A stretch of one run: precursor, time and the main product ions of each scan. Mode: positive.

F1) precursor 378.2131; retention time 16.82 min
99.0841:658 101.0799:198 113.1547:397 115.0120:718 123.0727:220 141.1493:205 157.1063:419 195.1184:226 248.2410:347 318.2138:319 343.1794:233 359.3423:260 360.2649:999 361.1386:988

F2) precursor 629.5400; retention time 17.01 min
203.2266:41 204.2074:25 269.2694:68 270.2590:65 341.4157:999 342.3212:991 343.2762:125 344.2468:24 396.3357:25

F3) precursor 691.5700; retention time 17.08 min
184.0738:999 185.0774:248 186.0781:101

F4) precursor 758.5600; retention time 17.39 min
184.0500:999 185.0497:211 186.0103:45

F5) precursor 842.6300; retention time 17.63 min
502.5035:65 600.3085:58 659.5929:35 745.6992:35 771.6033:38 782.7133:58 783.6483:96 784.7651:357 804.6662:999 805.6570:249 807.7219:28 820.6243:28 824.7023:87 825.6891:37

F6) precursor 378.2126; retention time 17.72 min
97.0204:429 99.0684:581 101.1149:180 113.1014:352 115.1352:262 123.1166:354 157.0118:437 195.1945:210 248.1378:276 318.0420:450 343.2289:442 359.3020:376 360.2440:999 361.2111:990

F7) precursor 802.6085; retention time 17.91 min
146.9823:220 184.0739:999 185.0776:77 444.2198:522 445.2232:127 502.3322:67 503.2947:104 618.5236:298 619.4666:379 652.4382:110 682.4495:214 683.4569:108 720.4549:63 743.4484:80

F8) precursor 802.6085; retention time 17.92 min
184.0188:98 503.3694:72 619.6492:116 682.4229:51 683.5095:56 720.5730:69 742.6017:436 743.5884:999 744.6539:831 759.5620:98 767.6993:48 783.7106:70 784.6928:110 785.6572:90

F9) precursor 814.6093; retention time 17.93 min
124.9997:26 146.9824:28 184.0738:999 341.3051:24 629.5518:209 673.5189:28 796.5776:24

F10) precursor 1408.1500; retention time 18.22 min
685.6877:25 686.6741:26 703.7445:869 704.6659:999 705.6279:179 717.6986:31 718.7026:41 886.8020:576 887.7411:787 888.6716:192

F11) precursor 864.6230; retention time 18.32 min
520.4001:25 521.5773:52 522.5465:83 726.8574:24 732.6569:89 733.6901:542 806.6838:999 832.7977:45 846.2792:32 846.8824:265 847.8129:24

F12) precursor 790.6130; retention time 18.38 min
184.0868:238 262.2658:36 526.4778:20 610.7726:102 628.7148:33 649.6192:214 730.6340:49 731.7647:39 732.6927:999 773.7811:29

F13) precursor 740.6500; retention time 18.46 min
184.1022:999 185.0710:239 186.0664:71 599.6317:94 710.8366:96 721.6885:55 722.7530:114

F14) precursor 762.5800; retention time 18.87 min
125.0001:42 184.0739:999 185.0775:412 186.0782:430 187.0817:92

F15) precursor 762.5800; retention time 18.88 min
184.0545:999 185.0559:484 186.0334:493 187.0537:117

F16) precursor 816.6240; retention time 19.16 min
184.0587:510 502.4908:340 503.4100:115 504.4931:347 505.4307:129 526.4570:98 527.4973:67 550.5081:70 631.6971:146 663.9605:95 675.2129:999 676.1384:177 757.6909:66 758.6627:208

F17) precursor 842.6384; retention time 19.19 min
146.9823:366 160.1314:69 184.0741:761 198.9687:57 218.0434:57 299.9355:52 330.9258:60 395.1433:58 541.4508:60 637.5214:177 659.5031:999 783.4977:172 822.3642:66

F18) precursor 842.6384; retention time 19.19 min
184.0793:27 657.5698:24 659.7025:104 782.9289:25 783.6259:999 784.7012:909 785.6270:23 810.7994:31

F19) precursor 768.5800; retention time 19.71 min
184.0667:999 185.0102:167 186.0663:36 526.3629:37 527.3576:63 528.3616:27 709.5175:55

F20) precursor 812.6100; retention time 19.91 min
184.1041:999 185.0563:166 186.0681:22 752.5867:151 753.6118:83

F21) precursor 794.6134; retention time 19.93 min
184.1164:728 611.6170:175 734.9889:99 735.6476:999 736.6088:24

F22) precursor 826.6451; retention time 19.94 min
184.1209:306 462.3412:132 464.5293:275 643.6903:189 685.9896:128 765.9724:131 766.9319:220 767.6672:844 768.8117:999 790.8980:161 794.7934:273 796.7557:168 809.2159:167 809.8613:127

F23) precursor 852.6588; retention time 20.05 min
184.0722:56 464.4636:52 490.5297:99 551.7164:76 735.7660:292 766.9059:54 792.6533:558 793.6082:828 794.6812:999 816.7253:74 817.7497:80 820.7222:66 833.7746:80 834.7375:56

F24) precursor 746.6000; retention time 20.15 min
184.0613:999 185.0390:228 186.0731:46 386.2531:40 481.2590:22 605.5454:87 623.5847:47 703.5252:528

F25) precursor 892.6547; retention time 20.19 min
490.4426:46 760.6591:155 761.6694:668 832.8359:26 833.6535:108 834.7138:999 874.7656:78 875.7076:34

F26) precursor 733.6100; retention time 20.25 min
184.0904:999 185.0902:336 186.0782:137 587.6494:23 609.6352:27 715.7004:181

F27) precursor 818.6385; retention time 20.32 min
184.0446:179 478.5193:32 504.3986:34 677.4182:21 690.0374:22 759.5234:260 760.6682:999 782.7379:25 801.5990:34

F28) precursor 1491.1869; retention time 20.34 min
731.6796:496 732.7073:305 745.7498:30 760.7017:622 761.6909:429 774.7540:76 775.7991:59 943.7372:999 944.7482:673

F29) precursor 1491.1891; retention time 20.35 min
731.7203:507 745.7396:32 760.7206:728 774.7511:84 943.7493:999

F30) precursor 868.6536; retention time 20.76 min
184.0771:63 266.0652:149 306.0959:70 333.1041:60 443.2544:80 444.3619:59 502.3305:999 504.3528:70 506.3602:479 584.3228:200 588.3293:63 603.5371:182 749.4921:96 808.5699:209

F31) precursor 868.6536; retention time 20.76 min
266.0870:43 464.4857:85 502.3538:896 502.9908:45 504.4838:58 506.3886:241 584.4017:380 588.5474:44 603.7565:77 683.6795:45 808.6248:999 809.6503:663 810.6965:796 833.7596:34

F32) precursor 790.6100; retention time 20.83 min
125.0001:35 184.0739:999 185.0775:420 186.0783:408 187.0818:82

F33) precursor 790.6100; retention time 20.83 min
184.0671:999 185.0682:404 186.0353:334 187.1210:65 527.4733:20

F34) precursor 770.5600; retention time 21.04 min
95.0856:47 109.1013:31 119.0858:30 146.9823:86 184.0739:999 185.0773:41 203.1803:38 341.3063:146 342.3096:189 343.3123:93 565.5225:41 587.5013:54 628.5403:79 629.5437:379

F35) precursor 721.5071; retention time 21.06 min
184.0483:999 185.0875:159 186.1079:43 281.3027:52 463.4071:35 504.3358:40 530.2150:44 574.6313:48 575.5859:51 597.5146:224 620.5683:67 663.6926:160 703.8126:38 704.6096:34

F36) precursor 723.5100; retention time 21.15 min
184.0471:148 185.1592:86 186.0467:108 577.4616:45 593.3870:45 598.5683:179 599.5692:353 603.5401:112 625.5330:999 663.4333:286 664.6033:524 679.5573:72 705.4552:187 706.5737:81

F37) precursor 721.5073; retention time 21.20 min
125.0002:23 184.0738:999 185.0774:210 186.0782:111

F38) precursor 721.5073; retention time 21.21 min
184.0613:999 185.0733:215 186.0433:93 480.4572:42 482.3715:33 597.7026:30 661.4684:23 703.6758:24 721.5071:148

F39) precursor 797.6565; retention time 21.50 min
184.0646:999 185.0378:72 186.0566:30 737.5587:111 738.5862:58 779.7462:157 797.6655:55

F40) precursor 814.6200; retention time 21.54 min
184.0789:999 185.0372:162 367.1851:36 771.5345:139

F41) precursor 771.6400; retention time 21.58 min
184.0231:999 185.0113:38 364.3138:28 502.3115:23 629.5999:95 630.5831:647 711.5493:106 712.5838:37 753.6529:102

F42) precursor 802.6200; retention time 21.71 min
184.0957:999 185.0589:153 660.7498:22 677.6783:339 678.6649:194 758.6716:114 759.6815:64

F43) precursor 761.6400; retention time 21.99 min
184.0318:999 185.0345:271 186.0675:82 742.8655:59 743.7064:182

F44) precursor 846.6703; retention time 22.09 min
107.9671:55 146.9823:182 184.0737:999 328.1576:61 362.3480:61 389.3287:57 434.5336:63 440.3002:60 484.1077:57 641.5920:100 663.5653:148 787.5615:306

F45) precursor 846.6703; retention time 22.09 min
661.7324:110 787.7098:419 788.7647:999 816.4385:42 829.0785:25

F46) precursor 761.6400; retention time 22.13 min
125.0001:53 184.0738:999 185.0774:216 186.0781:74

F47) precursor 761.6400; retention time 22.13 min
184.0063:999 185.0142:285 186.0683:72 742.7134:35 743.6854:180

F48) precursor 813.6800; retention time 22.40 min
184.0424:999 185.0566:188 186.0705:58 689.7057:33 753.6525:59 754.7371:47 755.8124:32 794.7567:125 795.7679:157

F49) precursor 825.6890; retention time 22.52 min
184.0806:999 185.0599:56 642.6891:31 765.7217:157 766.6923:246 795.5604:45 796.4984:35 807.8091:149

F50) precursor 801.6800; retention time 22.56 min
184.0641:999 185.0328:154 186.0077:24 782.7418:185 783.8315:71

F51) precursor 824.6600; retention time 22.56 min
184.0749:999 641.6245:48 763.7015:79 764.6917:573 765.6476:423 795.3423:32

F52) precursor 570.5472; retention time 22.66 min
121.0951:59 123.1216:53 135.0966:99 137.1318:60 151.1370:45 163.2127:33 207.1515:50 225.2318:537 253.2852:31 271.3121:111 272.3079:999 299.2811:514 328.3870:202 553.5216:78

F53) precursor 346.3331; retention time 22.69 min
81.0992:100 95.1117:88 96.1340:46 111.0899:65 121.1110:165 123.1647:53 135.1367:191 136.1652:59 149.1577:132 158.1964:63 162.9771:52 253.2916:73 271.3352:135 272.3396:999

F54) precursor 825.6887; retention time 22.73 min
184.0681:999 642.7409:21 765.6741:123 766.6555:212 796.5259:21 807.7722:228 825.6814:137

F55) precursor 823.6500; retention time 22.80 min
146.9822:100 184.0739:811 185.0776:86 618.6006:21 638.5844:94 639.5902:354 640.5930:994 763.5829:236 764.5850:999 823.6571:265

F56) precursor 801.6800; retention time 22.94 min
184.0038:999 185.0334:112 782.6903:119 783.7308:54

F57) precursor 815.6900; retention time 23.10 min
184.0562:999 185.0439:289 186.0767:102 796.5875:20 797.8116:298

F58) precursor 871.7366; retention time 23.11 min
597.6384:50 633.4445:94 687.6990:149 688.6548:999 689.6526:53 812.5310:617 813.7065:241 827.5087:35 828.6241:36 835.9005:114 842.1957:58 843.3539:37 853.8921:238 854.8232:35

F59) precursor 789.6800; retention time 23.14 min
184.0843:999 185.0047:170 186.0194:30 770.7397:164 771.7456:81

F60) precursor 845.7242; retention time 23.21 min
104.1071:93 184.0739:999 185.0773:75 264.2690:82 369.9789:45 390.3736:53 520.8331:79 521.3330:120 521.8296:146 522.3319:39 612.6089:155 613.6118:64 630.6178:41 639.3683:52

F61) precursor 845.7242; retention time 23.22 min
184.0707:121 521.2173:81 522.1204:77 530.2385:221 531.0650:231 612.7284:56 630.7336:297 631.7711:169 806.9692:71 816.0106:214 816.8187:143 827.9444:185 836.5621:999 837.3433:319

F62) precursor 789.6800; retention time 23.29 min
184.0634:999 185.0450:167 186.0598:35 770.7555:157 771.7679:91

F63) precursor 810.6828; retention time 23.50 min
125.0003:29 146.9822:208 184.0738:999 185.0769:34 264.2690:46 278.2852:37 283.2642:28 626.5853:731 627.5901:725 750.5788:238 751.5830:245

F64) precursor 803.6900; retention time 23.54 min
184.0808:999 185.0428:174 186.0507:28 678.6310:24 679.7282:21 784.7967:176 785.7742:109

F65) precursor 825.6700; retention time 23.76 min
146.9823:79 640.6024:89 641.6063:333 642.6092:734 765.5990:305 766.6009:999 825.6770:253

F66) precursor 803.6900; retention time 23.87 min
184.0375:999 185.0359:146 186.0990:24 784.7493:123 785.7641:83 803.7018:110

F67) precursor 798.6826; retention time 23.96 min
104.1071:22 124.9997:37 184.0737:999 185.0774:50 250.2515:22 252.2697:25 264.2688:295 278.2832:32 282.2805:39

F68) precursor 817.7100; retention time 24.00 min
124.9999:26 146.9820:82 184.0737:999 185.0774:206 186.0780:80 671.6353:66 693.6179:71

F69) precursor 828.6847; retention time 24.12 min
184.0220:999 632.7753:24 633.7208:25 768.7642:128 769.7318:52 798.5035:283 799.4814:237 809.8633:27 810.8324:42 811.6237:31

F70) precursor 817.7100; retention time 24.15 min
184.0225:999 185.0189:296 186.0817:95 798.8724:31 799.7548:282

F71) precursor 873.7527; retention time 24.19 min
123.8424:55 133.8368:57 184.0736:999 185.0757:93 217.1847:64 245.7667:73 245.8103:64 246.7760:70 300.0501:60 332.7946:67 500.1558:58 654.6210:133 655.4253:66

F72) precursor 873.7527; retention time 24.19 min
599.6130:238 635.5168:419 690.6733:384 749.8196:82 813.6935:103 814.7965:202 815.7826:99 837.9060:515 838.8820:294 841.7358:89 844.7632:294 854.1953:116 855.6088:999 856.5222:579

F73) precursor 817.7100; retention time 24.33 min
184.0442:999 185.0354:286 186.0454:97 693.6743:27 798.7886:22 799.7363:307

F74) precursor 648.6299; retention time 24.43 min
612.7233:23 630.7007:999 631.5708:36

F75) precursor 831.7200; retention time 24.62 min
184.0644:999 185.0384:200 186.0357:61 771.5894:22 772.7240:21 812.9980:40 813.8243:242

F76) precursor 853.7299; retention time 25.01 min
313.2460:46 523.4838:99 541.4821:54 571.5219:85 577.5854:49 579.5420:60 597.5395:999 599.5374:48 613.5658:57 741.7762:62 755.7596:77 769.7819:52 794.7252:137 835.8542:338

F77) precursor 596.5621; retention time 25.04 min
297.3318:999 323.3674:663 325.3160:24 579.5852:285 596.5548:20

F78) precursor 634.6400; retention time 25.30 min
252.2696:107 253.2729:133 254.2761:37 264.2694:796 265.2726:999 266.2752:277 282.2800:195 283.2834:231 284.2859:68 368.3899:53 369.3939:35 615.6284:25 616.6381:95 634.6464:46

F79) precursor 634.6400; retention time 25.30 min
265.2903:582 266.2746:164 282.3198:72 283.2835:75 284.3055:29 368.4165:41 369.4510:56 603.7203:132 604.7007:141 614.8447:38 615.7711:865 616.6958:999 617.3477:27

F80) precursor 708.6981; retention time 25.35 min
311.3857:98 411.4973:113 623.2110:78 632.7850:242 648.6077:126 649.7170:95 650.7142:632 662.9366:99 663.6071:452 672.4740:77 673.6544:136 689.8724:130 690.8447:999 691.6398:308

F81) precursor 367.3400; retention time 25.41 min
133.1446:612 145.1162:999 147.1278:771 159.1347:994 161.1440:330 173.1673:536 187.1628:353 213.1681:340 219.1880:715 227.2022:407 241.2099:889 247.2654:318 255.2213:731 311.2941:340

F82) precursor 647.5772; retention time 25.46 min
95.0856:54 264.2696:143 265.2729:89 266.2852:130 267.2886:82 278.2854:999 279.2323:78 279.2884:688 296.2958:204 297.2991:128 319.2643:66 359.2960:79 371.2959:83 647.5784:866

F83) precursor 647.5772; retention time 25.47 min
264.3300:110 265.3004:36 278.3459:892 279.2894:302 296.3140:84 297.3110:28 359.3373:44 369.4087:32 385.3836:36 439.3964:44 616.7458:145 617.7061:114 628.7333:999 629.6692:773

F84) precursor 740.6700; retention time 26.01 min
292.3011:67 310.3117:167 320.3327:89 328.3217:71 338.3427:267 356.3531:130 440.3828:143 441.3858:154 466.3986:62 467.4031:71 522.4601:122 523.4647:208 704.6934:276 722.7037:999

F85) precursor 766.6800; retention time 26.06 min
466.4603:234 467.4366:546 468.4383:999 469.4628:757 492.4275:283 493.4462:347 520.5041:300 521.4720:355 548.5242:397 549.5146:469 576.5446:263 577.5521:362 748.8380:108 749.6673:276

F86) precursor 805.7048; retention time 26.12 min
505.4233:81 521.5201:115 522.5771:107 525.4720:143 547.5223:79 549.4543:108 578.5939:80 605.6053:82 745.5187:273 746.4785:169 747.5471:113 786.8649:390 787.7037:999 788.6624:661

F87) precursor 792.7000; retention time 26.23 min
495.5289:281 496.4897:578 497.4788:404 517.5325:122 518.4637:381 519.4607:315 573.5636:116 574.5280:432 575.5258:430 756.7729:149 757.7208:333 774.6657:568 775.7227:999 792.6985:181

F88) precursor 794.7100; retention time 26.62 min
493.8279:401 494.7563:699 495.7369:978 496.5500:999 497.4540:332 519.6560:373 520.5734:787 521.4965:371 522.4721:335 548.5279:300 575.8900:542 576.6024:995 577.4127:414 776.7260:278

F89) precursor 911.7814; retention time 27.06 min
95.0858:845 291.2338:999 600.5112:446 614.5291:512 629.5144:405 655.5288:565

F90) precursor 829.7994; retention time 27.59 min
523.6584:432 524.5726:121 570.7066:999 571.4789:304 812.8987:56 813.9000:24

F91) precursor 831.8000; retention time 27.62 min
523.5649:124 524.5820:345 525.5715:316 549.5413:70 570.7073:238 571.6750:807 572.6465:999 575.6727:155 577.7186:27 603.6221:94 813.9441:55 814.9324:121

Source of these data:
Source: Homo sapiens
Instrument: LTQ Velos ETD
Preparation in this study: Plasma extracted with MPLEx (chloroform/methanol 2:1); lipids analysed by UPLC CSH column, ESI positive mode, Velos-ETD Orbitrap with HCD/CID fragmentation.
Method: LC-MS/MS lipidomics, positive mode
Material: blood plasma
Dataset: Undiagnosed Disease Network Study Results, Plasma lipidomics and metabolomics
